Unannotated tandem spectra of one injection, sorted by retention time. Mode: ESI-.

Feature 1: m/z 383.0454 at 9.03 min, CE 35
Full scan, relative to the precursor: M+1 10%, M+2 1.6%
191.040 <1.00>

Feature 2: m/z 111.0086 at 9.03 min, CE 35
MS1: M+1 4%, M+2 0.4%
66.972 <1.00>

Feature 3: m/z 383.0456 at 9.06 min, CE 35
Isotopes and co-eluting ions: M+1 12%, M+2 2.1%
191.114 <1.00>

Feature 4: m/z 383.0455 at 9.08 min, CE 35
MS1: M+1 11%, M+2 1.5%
191.125 <1.00>

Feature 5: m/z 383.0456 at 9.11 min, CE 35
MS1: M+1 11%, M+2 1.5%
191.046 <1.00>

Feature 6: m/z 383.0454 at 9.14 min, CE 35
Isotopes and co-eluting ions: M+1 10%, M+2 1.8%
191.088 <1.00>

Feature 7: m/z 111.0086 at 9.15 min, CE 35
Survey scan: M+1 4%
66.972 <1.00>

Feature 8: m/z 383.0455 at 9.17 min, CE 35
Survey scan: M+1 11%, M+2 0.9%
323.197 <0.05>
191.006 <1.00>

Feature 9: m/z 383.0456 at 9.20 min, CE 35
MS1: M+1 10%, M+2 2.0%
191.066 <1.00>
111.131 <0.06>

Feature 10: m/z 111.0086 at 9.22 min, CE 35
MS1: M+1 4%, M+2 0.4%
67.079 <1.00>

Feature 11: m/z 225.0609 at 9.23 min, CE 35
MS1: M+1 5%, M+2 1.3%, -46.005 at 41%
179.065 <1.00>

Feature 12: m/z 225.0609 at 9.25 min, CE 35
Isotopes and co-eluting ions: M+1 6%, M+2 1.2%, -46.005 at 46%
178.981 <1.00>

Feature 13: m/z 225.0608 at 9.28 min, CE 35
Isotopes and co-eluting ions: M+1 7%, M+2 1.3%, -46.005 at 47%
178.975 <1.00>

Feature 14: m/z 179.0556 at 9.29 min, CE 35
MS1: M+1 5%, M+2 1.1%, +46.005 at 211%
161.064 <1.00>
148.973 <0.08>
143.103 <0.77>
130.901 <0.23>
124.930 <0.08>
119.099 <0.31>
113.107 <0.15>
101.104 <0.08>
89.042 <0.70>
87.049 <0.20>

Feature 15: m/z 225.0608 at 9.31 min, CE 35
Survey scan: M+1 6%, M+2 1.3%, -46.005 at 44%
178.990 <1.00>

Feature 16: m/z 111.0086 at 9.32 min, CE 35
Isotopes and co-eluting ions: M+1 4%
66.976 <1.00>

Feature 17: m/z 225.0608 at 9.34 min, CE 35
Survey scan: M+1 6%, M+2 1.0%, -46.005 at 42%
179.049 <1.00>

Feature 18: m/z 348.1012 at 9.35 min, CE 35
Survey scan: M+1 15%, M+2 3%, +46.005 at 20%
304.031 <0.89>
207.051 <1.00>

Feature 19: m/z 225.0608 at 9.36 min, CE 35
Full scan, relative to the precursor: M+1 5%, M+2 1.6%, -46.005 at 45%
178.958 <1.00>

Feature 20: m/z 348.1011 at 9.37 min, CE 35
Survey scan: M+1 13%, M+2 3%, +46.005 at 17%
304.066 <0.86>
207.082 <1.00>

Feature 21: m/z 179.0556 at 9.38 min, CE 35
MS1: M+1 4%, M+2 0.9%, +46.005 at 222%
161.057 <1.00>
149.136 <0.10>
143.068 <0.75>
134.999 <0.09>
131.039 <0.17>
118.935 <0.31>
113.063 <0.15>
106.991 <0.04>
100.968 <0.07>
89.076 <0.60>
87.010 <0.11>

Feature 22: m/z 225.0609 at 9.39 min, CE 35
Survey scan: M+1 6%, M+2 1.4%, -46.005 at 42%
179.009 <1.00>

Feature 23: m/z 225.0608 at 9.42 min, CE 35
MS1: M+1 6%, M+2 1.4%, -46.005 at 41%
178.943 <1.00>

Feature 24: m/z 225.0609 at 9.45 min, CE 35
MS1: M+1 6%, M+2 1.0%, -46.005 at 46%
179.115 <1.00>
178.490 <0.10>

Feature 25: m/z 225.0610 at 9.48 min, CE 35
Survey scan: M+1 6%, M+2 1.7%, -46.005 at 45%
179.051 <1.00>

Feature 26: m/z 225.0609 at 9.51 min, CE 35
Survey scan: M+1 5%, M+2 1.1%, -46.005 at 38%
179.011 <1.00>

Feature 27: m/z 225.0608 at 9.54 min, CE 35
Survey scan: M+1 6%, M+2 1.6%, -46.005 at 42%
178.902 <1.00>

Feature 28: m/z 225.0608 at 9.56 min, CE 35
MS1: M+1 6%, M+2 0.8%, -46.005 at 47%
179.012 <1.00>

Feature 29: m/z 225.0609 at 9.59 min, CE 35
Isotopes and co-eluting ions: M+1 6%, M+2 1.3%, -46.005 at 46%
179.062 <1.00>

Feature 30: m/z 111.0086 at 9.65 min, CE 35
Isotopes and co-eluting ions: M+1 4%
67.002 <1.00>

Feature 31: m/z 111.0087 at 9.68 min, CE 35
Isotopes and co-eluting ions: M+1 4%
66.971 <1.00>

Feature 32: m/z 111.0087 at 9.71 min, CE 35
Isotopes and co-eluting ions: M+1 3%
66.967 <1.00>

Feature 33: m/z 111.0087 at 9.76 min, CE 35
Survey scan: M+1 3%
67.037 <1.00>

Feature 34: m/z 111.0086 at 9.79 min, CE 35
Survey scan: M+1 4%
66.961 <1.00>

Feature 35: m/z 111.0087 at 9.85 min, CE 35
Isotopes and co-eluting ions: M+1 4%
67.066 <1.00>

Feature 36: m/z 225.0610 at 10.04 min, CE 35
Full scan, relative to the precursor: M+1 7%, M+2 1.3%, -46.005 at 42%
179.044 <1.00>

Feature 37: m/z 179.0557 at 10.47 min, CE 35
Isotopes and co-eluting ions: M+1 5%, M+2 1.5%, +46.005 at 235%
163.928 <0.04>
161.019 <1.00>
151.021 <0.04>
148.968 <0.06>
143.119 <0.44>
135.062 <0.20>
130.949 <0.20>
118.964 <0.35>
113.027 <0.08>
101.085 <0.07>
89.058 <0.53>
87.015 <0.08>
71.069 <0.04>

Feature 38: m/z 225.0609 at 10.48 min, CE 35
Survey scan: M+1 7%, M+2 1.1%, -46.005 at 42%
179.063 <1.00>

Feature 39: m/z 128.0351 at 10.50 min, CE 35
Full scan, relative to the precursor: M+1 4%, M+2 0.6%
110.061 <0.05>
84.065 <1.00>
82.058 <0.68>

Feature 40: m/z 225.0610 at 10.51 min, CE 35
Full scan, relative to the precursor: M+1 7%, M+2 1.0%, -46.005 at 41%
178.993 <1.00>

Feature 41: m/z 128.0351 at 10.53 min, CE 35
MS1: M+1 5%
110.065 <0.63>
86.221 <0.20>
84.120 <1.00>
82.171 <0.42>

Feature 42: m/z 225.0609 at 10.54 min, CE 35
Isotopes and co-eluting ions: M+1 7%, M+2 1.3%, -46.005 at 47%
178.941 <1.00>

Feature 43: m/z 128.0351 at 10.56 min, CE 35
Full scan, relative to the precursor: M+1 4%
110.198 <0.26>
85.956 <0.13>
84.134 <1.00>
82.062 <0.98>

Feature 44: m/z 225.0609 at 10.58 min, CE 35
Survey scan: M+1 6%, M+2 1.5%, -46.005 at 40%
179.055 <1.00>

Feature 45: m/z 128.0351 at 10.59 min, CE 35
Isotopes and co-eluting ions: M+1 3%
109.950 <0.51>
100.094 <0.63>
84.074 <1.00>
82.082 <0.80>

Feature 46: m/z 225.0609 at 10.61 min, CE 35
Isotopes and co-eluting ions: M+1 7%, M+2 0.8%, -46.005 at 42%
179.074 <1.00>

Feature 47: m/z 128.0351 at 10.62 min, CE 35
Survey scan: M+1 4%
110.094 <0.53>
84.081 <0.97>
82.172 <1.00>

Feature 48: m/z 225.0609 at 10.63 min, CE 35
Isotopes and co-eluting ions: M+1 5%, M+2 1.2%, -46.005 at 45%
179.037 <1.00>

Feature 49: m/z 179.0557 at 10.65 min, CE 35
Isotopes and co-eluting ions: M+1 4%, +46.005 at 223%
160.957 <1.00>
151.009 <0.05>
149.016 <0.14>
143.081 <0.71>
135.019 <0.27>
131.009 <0.21>
124.983 <0.10>
119.031 <0.28>
115.149 <0.04>
113.121 <0.15>
100.972 <0.08>
89.042 <0.71>
70.931 <0.05>

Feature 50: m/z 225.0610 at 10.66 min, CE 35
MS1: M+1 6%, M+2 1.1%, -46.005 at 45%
179.064 <1.00>

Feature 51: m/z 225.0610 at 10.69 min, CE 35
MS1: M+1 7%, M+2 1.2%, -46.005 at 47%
179.024 <1.00>

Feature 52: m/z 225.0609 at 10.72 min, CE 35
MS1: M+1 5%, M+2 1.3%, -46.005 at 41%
178.975 <1.00>

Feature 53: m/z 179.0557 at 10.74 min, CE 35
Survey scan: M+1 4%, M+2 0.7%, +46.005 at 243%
161.089 <1.00>
159.049 <0.05>
143.113 <0.60>
135.014 <0.15>
130.983 <0.19>
125.049 <0.11>
119.012 <0.36>
117.103 <0.05>
113.086 <0.16>
101.054 <0.07>
89.058 <0.51>
70.956 <0.05>

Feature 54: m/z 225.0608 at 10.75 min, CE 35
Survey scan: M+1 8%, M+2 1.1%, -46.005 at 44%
178.916 <1.00>

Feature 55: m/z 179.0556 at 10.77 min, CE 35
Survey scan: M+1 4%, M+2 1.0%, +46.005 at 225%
161.061 <1.00>
159.148 <0.07>
149.060 <0.09>
143.069 <0.64>
135.056 <0.18>
131.059 <0.13>
118.917 <0.36>
113.098 <0.12>
101.043 <0.07>
88.994 <0.52>
87.073 <0.09>

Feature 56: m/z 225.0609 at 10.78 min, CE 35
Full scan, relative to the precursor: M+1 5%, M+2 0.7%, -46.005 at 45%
179.029 <1.00>

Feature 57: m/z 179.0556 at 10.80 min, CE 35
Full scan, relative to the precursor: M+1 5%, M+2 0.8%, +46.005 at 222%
161.063 <1.00>
149.160 <0.10>
143.075 <0.62>
134.990 <0.27>
130.956 <0.08>
119.008 <0.38>
89.086 <0.62>
87.063 <0.11>

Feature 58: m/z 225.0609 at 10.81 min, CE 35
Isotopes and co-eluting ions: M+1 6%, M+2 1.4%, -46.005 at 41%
178.969 <1.00>

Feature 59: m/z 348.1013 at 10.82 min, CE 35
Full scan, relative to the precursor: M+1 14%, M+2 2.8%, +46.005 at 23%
304.047 <0.83>
207.100 <1.00>

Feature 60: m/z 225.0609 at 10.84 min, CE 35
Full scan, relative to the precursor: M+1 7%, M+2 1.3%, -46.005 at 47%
179.005 <1.00>

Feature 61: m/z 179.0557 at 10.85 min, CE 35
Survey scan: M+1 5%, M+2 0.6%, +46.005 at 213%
160.994 <1.00>
149.073 <0.08>
142.968 <0.60>
135.064 <0.33>
131.003 <0.16>
118.942 <0.37>
117.078 <0.04>
112.920 <0.10>
89.039 <0.55>
87.080 <0.10>
71.070 <0.06>

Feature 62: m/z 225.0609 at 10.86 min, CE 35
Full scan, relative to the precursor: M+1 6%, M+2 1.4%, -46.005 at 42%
178.959 <1.00>

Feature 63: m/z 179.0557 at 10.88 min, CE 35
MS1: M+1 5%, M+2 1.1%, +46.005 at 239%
161.062 <1.00>
158.945 <0.09>
149.103 <0.09>
143.063 <0.64>
141.096 <0.05>
135.064 <0.19>
130.832 <0.22>
125.090 <0.08>
119.080 <0.30>
113.047 <0.15>
105.899 <0.04>
101.008 <0.07>
88.908 <0.52>
87.124 <0.10>

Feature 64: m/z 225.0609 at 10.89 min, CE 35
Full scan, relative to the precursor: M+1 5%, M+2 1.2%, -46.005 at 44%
178.959 <1.00>

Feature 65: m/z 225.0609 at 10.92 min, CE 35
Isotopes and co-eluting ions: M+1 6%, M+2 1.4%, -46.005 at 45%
178.954 <1.00>

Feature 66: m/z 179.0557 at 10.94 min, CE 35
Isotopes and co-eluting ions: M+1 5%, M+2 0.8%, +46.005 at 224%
161.098 <1.00>
151.126 <0.04>
149.027 <0.12>
143.079 <0.64>
134.977 <0.23>
131.056 <0.19>
124.913 <0.05>
118.982 <0.32>
113.108 <0.24>
101.029 <0.10>
89.070 <0.54>
87.018 <0.13>

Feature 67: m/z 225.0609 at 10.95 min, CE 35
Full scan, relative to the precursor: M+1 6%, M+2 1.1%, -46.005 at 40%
178.984 <1.00>

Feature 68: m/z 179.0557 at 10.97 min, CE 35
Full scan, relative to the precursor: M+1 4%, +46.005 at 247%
160.988 <1.00>
149.133 <0.08>
143.156 <0.51>
135.075 <0.19>
130.828 <0.19>
125.040 <0.06>
119.044 <0.31>
117.139 <0.08>
112.974 <0.13>
101.022 <0.09>
88.978 <0.70>
87.083 <0.14>

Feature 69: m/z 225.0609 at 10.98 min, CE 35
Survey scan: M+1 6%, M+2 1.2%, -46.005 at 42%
178.962 <1.00>

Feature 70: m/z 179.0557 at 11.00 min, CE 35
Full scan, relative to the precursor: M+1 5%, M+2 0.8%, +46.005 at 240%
160.985 <1.00>
149.071 <0.08>
143.005 <0.59>
134.945 <0.23>
131.001 <0.18>
119.122 <0.34>
116.973 <0.04>
113.058 <0.16>
106.854 <0.11>
101.100 <0.06>
88.965 <0.58>
87.123 <0.09>

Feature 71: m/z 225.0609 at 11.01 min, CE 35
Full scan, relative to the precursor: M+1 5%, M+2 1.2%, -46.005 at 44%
179.009 <1.00>

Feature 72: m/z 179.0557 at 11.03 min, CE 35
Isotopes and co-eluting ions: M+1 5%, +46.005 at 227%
160.969 <1.00>
158.984 <0.06>
149.163 <0.06>
143.142 <0.75>
134.976 <0.26>
131.048 <0.15>
125.021 <0.05>
119.075 <0.33>
112.978 <0.09>
101.103 <0.13>
98.982 <0.06>
89.045 <0.64>
87.059 <0.04>

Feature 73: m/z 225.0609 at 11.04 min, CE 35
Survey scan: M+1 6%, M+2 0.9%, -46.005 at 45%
179.039 <1.00>

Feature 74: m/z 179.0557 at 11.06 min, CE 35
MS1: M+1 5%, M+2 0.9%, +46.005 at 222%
161.092 <1.00>
159.067 <0.06>
151.144 <0.06>
148.927 <0.09>
143.117 <0.66>
141.158 <0.04>
135.076 <0.34>
131.089 <0.15>
118.970 <0.49>
113.075 <0.12>
89.052 <0.58>
85.054 <0.05>
71.087 <0.07>

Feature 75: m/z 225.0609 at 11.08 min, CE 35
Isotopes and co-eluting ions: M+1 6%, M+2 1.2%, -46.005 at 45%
179.082 <1.00>

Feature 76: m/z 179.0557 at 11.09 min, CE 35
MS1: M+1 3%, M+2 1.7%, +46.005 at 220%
161.030 <1.00>
159.021 <0.05>
149.119 <0.12>
142.998 <0.78>
141.050 <0.04>
135.064 <0.28>
130.987 <0.34>
125.113 <0.11>
118.983 <0.37>
116.929 <0.06>
113.048 <0.14>
101.132 <0.13>
89.005 <0.78>
87.053 <0.13>

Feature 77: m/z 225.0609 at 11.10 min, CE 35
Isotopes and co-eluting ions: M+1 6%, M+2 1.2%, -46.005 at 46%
178.990 <1.00>

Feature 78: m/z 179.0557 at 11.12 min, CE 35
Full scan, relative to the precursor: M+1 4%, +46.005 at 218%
160.992 <1.00>
159.102 <0.06>
149.157 <0.07>
143.076 <0.50>
135.080 <0.18>
130.949 <0.09>
125.037 <0.05>
119.046 <0.29>
117.025 <0.04>
89.049 <0.45>
87.048 <0.09>
71.089 <0.06>

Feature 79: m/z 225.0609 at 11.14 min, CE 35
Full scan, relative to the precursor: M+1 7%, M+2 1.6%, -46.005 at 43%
179.064 <1.00>

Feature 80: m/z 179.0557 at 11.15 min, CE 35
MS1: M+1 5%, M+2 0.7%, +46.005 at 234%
161.088 <1.00>
148.946 <0.12>
143.053 <0.59>
135.009 <0.20>
130.841 <0.09>
125.074 <0.05>
119.036 <0.38>
113.007 <0.08>
89.105 <0.51>
87.015 <0.11>

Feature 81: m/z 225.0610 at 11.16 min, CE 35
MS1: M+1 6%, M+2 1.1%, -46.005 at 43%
178.994 <1.00>

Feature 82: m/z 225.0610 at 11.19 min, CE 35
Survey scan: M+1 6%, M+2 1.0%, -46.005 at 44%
178.981 <1.00>

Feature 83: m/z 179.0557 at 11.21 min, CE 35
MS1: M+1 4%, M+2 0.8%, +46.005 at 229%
161.027 <1.00>
158.923 <0.07>
150.821 <0.04>
149.017 <0.14>
143.009 <0.75>
135.013 <0.42>
131.148 <0.11>
125.060 <0.08>
119.015 <0.34>
117.014 <0.09>
113.123 <0.25>
100.981 <0.11>
89.078 <0.77>
87.041 <0.16>

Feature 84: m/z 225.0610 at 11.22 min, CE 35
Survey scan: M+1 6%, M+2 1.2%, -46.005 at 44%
179.038 <1.00>

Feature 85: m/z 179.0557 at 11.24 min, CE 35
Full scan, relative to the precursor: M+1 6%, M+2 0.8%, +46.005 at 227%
160.972 <1.00>
149.099 <0.05>
143.010 <0.72>
134.966 <0.19>
131.137 <0.07>
125.041 <0.07>
119.035 <0.25>
113.142 <0.17>
106.942 <0.07>
101.019 <0.06>
88.916 <0.47>
86.978 <0.09>

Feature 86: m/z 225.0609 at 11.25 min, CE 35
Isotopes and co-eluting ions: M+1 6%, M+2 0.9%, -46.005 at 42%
178.947 <1.00>

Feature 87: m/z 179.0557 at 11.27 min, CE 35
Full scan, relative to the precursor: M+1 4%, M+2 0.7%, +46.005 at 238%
161.090 <1.00>
158.997 <0.05>
149.080 <0.09>
143.098 <0.64>
135.110 <0.22>
131.007 <0.14>
118.971 <0.44>
117.021 <0.04>
113.119 <0.11>
107.097 <0.05>
89.077 <0.61>
86.966 <0.05>

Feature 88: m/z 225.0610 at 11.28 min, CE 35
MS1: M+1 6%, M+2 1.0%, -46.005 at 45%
179.146 <1.00>
178.533 <0.21>

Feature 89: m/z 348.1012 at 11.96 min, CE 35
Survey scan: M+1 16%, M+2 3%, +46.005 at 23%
304.054 <0.82>
207.029 <1.00>

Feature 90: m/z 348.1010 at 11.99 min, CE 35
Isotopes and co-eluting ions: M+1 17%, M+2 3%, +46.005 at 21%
304.035 <0.82>
207.026 <1.00>

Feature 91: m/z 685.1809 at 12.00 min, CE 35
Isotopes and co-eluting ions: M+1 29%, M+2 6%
666.945 <1.00>
625.081 <0.24>
581.158 <0.14>
538.949 <0.07>
521.087 <0.17>
363.088 <0.05>
345.221 <0.04>
321.133 <0.06>
303.151 <0.07>

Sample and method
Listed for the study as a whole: Jatropha curcas, blank sample
Mass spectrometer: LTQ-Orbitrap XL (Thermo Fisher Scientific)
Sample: isolate: KDRI2022_SE15_JC0004; dev stage: stage 4; organism: Jatropha curcas; tissue: fruit
Data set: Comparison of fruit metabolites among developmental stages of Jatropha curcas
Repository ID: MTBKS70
